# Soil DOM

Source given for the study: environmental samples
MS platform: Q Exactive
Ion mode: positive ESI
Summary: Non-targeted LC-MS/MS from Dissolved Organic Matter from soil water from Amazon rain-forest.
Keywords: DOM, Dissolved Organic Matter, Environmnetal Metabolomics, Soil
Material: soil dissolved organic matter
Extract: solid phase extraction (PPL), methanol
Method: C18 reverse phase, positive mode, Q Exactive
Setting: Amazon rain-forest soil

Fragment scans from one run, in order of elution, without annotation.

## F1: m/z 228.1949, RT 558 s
79.054:6 81.070:40 83.085:30 85.064:5 91.054:6 93.069:12 95.085:100 97.064:9 97.100:27 105.069:8 107.085:8 109.100:66 111.080:11 111.116:4 119.085:18 121.100:6 123.080:5 123.116:8 133.100:21 135.116:6 137.095:8 147.116:11 149.132:7 151.147:10 175.147:57 193.157:23 211.168:7 228.194:9

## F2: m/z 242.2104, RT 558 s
79.054:4 81.070:17 83.085:10 85.065:1 91.054:4 93.070:9 95.085:27 97.064:4 97.101:5 100.075:2 105.069:4 107.085:5 109.101:17 111.080:4 114.091:2 119.085:7 121.101:3 123.116:2 133.101:9 135.116:1 147.116:6 149.132:3 175.147:14 192.174:4 193.158:5 210.184:30 225.184:11 242.210:100

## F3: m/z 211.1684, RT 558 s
79.054:10 81.070:47 83.085:34 85.065:7 91.054:15 93.070:25 95.085:100 97.064:17 97.101:30 99.080:4 105.069:16 107.085:16 109.101:60 111.080:13 111.116:5 119.085:36 121.101:9 123.080:8 123.116:5 133.101:38 135.116:10 137.095:11 147.116:20 149.132:15 151.148:17 175.147:85 193.158:33 211.169:21

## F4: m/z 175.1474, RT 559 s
79.054:5 81.070:12 83.085:1 88.021:2 91.054:12 93.070:13 95.085:11 105.069:16 107.085:6 109.101:2 119.085:28 121.101:2 130.031:1 131.085:1 133.101:31 147.116:17 173.131:1 175.147:100

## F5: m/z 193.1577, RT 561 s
79.054:8 81.070:24 83.049:2 83.085:2 85.064:4 91.054:9 93.070:16 95.085:39 97.064:6 99.080:2 105.069:13 107.085:14 109.064:2 109.101:22 111.080:6 119.048:2 119.085:29 120.052:2 121.101:9 123.080:2 129.020:2 133.101:31 135.116:11 137.096:6 147.116:18 149.132:18 175.147:79 193.158:100

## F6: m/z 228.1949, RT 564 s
79.054:5 81.070:40 83.085:37 85.065:4 91.054:6 93.070:12 95.085:100 97.064:9 97.101:24 105.069:7 107.085:6 109.101:62 111.080:12 111.116:4 119.085:18 121.101:7 123.116:8 133.101:25 135.116:7 137.096:9 147.116:12 149.132:9 151.111:4 151.148:15 175.147:73 193.158:35 211.169:12 228.196:15

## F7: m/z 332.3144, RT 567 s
88.075:7 91.054:15 102.091:5 105.033:3 112.112:6 240.268:8 270.278:44 283.131:1 291.132:1 297.148:1 314.304:4 315.155:2 332.313:100

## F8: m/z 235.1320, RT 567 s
81.070:2 93.069:2 95.085:2 105.069:2 119.084:2 133.101:4 135.116:2 147.080:2 147.116:2 151.075:9 161.059:11 161.095:7 161.132:3 165.091:2 170.957:2 173.096:2 175.075:2 175.111:8 175.147:2 179.070:63 189.126:7 189.163:2 193.121:2 194.117:6 203.106:2 217.122:14 217.157:2 235.132:100

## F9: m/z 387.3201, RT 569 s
95.085:2 107.085:2 115.086:100 116.070:10 295.167:2 309.185:2 333.289:3 351.299:12 355.190:5 369.165:3 369.206:3 369.308:11 387.319:3

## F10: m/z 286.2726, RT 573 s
86.060:6 100.075:13 268.262:100 269.152:3 286.273:28

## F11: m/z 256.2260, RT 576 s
79.054:8 81.070:70 83.085:51 93.069:17 95.085:100 97.101:63 99.080:7 107.085:22 109.101:58 111.116:30 119.085:17 121.101:48 123.116:29 125.095:12 133.101:23 135.116:14 137.095:10 137.132:17 139.111:19 147.116:25 151.111:11 161.132:15 165.126:12 179.179:7 203.179:64 221.189:38 239.200:14 256.226:22

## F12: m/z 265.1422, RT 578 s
115.075:3 121.028:8 143.070:4 149.059:84 205.121:90 233.116:100 265.142:2

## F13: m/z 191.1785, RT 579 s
79.054:6 83.085:15 91.054:12 93.070:22 95.085:5 105.069:9 107.085:48 109.101:3 117.070:2 119.085:24 120.093:5 121.101:33 133.101:6 135.116:100 137.096:3 148.124:3 149.132:10 191.178:24

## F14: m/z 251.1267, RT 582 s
79.054:3 81.070:25 93.070:6 95.085:14 97.065:18 105.069:6 107.085:8 109.101:7 119.085:6 121.101:9 125.059:8 126.091:5 131.085:5 133.101:5 135.043:7 135.116:6 149.059:17 149.132:8 159.116:14 177.127:51 191.142:5 195.064:38 195.100:14 205.121:23 209.117:9 219.137:5 233.153:6 251.127:100

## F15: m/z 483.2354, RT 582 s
105.070:8 107.085:14 119.085:9 135.080:7 145.100:7 147.080:9 147.116:9 149.095:29 173.096:7 175.075:7 175.111:8 187.111:6 193.085:8 229.122:100 253.121:14 255.137:6 269.153:7 271.131:12 273.147:7 289.142:29 295.130:7 313.142:12 377.210:6 401.211:12 419.221:20 437.230:6 465.226:6 483.230:29

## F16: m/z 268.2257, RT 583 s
79.054:10 81.070:90 83.085:20 91.054:5 93.070:18 95.085:100 97.101:12 105.069:5 107.085:16 109.101:83 119.085:6 121.101:33 123.116:44 131.085:4 133.101:18 135.116:26 137.096:5 137.132:6 145.100:4 147.116:4 149.132:14 151.111:7 159.116:6 205.194:13 215.179:15 233.189:10 251.200:44 268.226:24

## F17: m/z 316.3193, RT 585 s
85.101:4 88.075:12 106.086:30 203.179:1 275.103:1 316.320:100

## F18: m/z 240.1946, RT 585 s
81.070:31 83.085:34 91.054:7 93.069:12 95.085:88 97.064:8 97.101:28 98.096:8 105.070:7 107.085:9 109.101:55 111.080:7 119.085:19 123.116:7 133.100:20 135.116:6 137.096:12 147.117:13 149.132:10 151.148:13 175.147:85 180.174:16 193.158:48 211.169:21 222.185:28 226.179:9 229.178:6 240.195:100

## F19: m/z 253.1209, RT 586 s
105.033:5 175.075:88 178.077:2 193.100:2 207.080:10 220.087:4 235.111:100 253.121:78

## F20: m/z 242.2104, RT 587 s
79.054:8 81.070:58 83.085:44 91.054:7 93.069:13 95.085:100 97.101:69 105.069:8 107.085:22 109.101:72 111.080:10 111.116:19 119.085:17 121.101:17 123.116:34 125.096:19 133.101:32 137.095:12 147.116:20 149.132:8 151.111:12 159.969:7 161.132:9 165.163:12 189.163:87 207.173:40 225.184:12 242.210:27

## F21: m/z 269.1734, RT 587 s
81.070:3 95.085:9 107.085:6 109.101:16 111.080:3 121.101:4 125.096:3 135.080:11 137.096:6 139.075:11 149.132:13 151.147:10 153.090:3 167.106:3 167.143:9 173.132:3 175.147:5 187.180:4 191.142:6 193.158:7 195.137:100 237.148:4 251.199:5 269.173:12

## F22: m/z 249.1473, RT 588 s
85.065:76 121.028:12 135.080:4 147.080:4 149.059:100 161.095:4 175.111:19 189.126:8 217.121:17 249.147:19

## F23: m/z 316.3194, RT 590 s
85.101:3 88.075:11 102.091:1 106.086:25 298.308:1 316.319:100

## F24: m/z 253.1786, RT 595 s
95.049:3 97.028:6 99.043:3 123.043:7 141.054:42 151.111:3 179.106:15 197.116:100 253.179:16

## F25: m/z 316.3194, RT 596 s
85.101:2 88.075:13 106.086:25 255.230:1 298.309:1 316.319:100

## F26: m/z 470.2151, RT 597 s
91.054:2 107.085:2 133.064:2 256.095:6 284.090:15 286.106:10 300.085:8 314.100:14 318.111:3 328.129:3 330.147:5 332.126:6 334.142:4 344.125:4 346.142:3 358.142:17 359.150:7 362.138:3 370.142:3 372.120:6 373.128:2 374.173:29 380.148:4 386.137:15 387.145:13 392.147:4 402.168:100 420.178:86

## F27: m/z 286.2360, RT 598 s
81.070:6 83.085:4 93.070:3 95.085:11 97.064:2 97.101:4 107.085:3 109.101:10 111.080:2 111.116:2 121.101:7 123.117:3 124.111:2 135.116:7 138.127:3 149.132:4 152.143:6 166.158:3 191.178:13 201.163:2 208.205:16 209.189:7 218.189:2 226.215:4 236.200:6 254.210:100

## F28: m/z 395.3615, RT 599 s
81.070:2 83.085:2 97.101:1 107.085:2 121.100:2 169.988:2 180.174:5 197.200:50 198.184:4 377.213:2 377.351:39 378.138:5 395.361:100

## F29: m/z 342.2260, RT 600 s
95.085:10 97.064:12 107.085:5 111.080:3 119.085:4 133.100:3 135.117:3 147.116:3 149.095:26 161.132:3 191.106:21 199.148:3 201.163:9 215.143:4 219.100:7 223.132:4 229.157:30 247.168:27 257.152:13 275.163:67 279.194:100 293.174:39 307.226:3 310.189:20 311.183:17 324.199:3 325.200:28 325.236:3

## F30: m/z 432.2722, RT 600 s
81.070:5 93.070:5 95.085:12 107.085:5 109.101:13 119.085:5 121.101:6 123.116:5 137.059:7 147.116:5 165.127:100 185.096:14 187.111:35 211.111:7 223.111:7 239.142:5 241.122:4 251.143:5 307.203:14 309.219:5 323.235:14 333.221:7 351.230:53 359.123:14 369.241:45 391.229:24 397.240:5 415.247:49
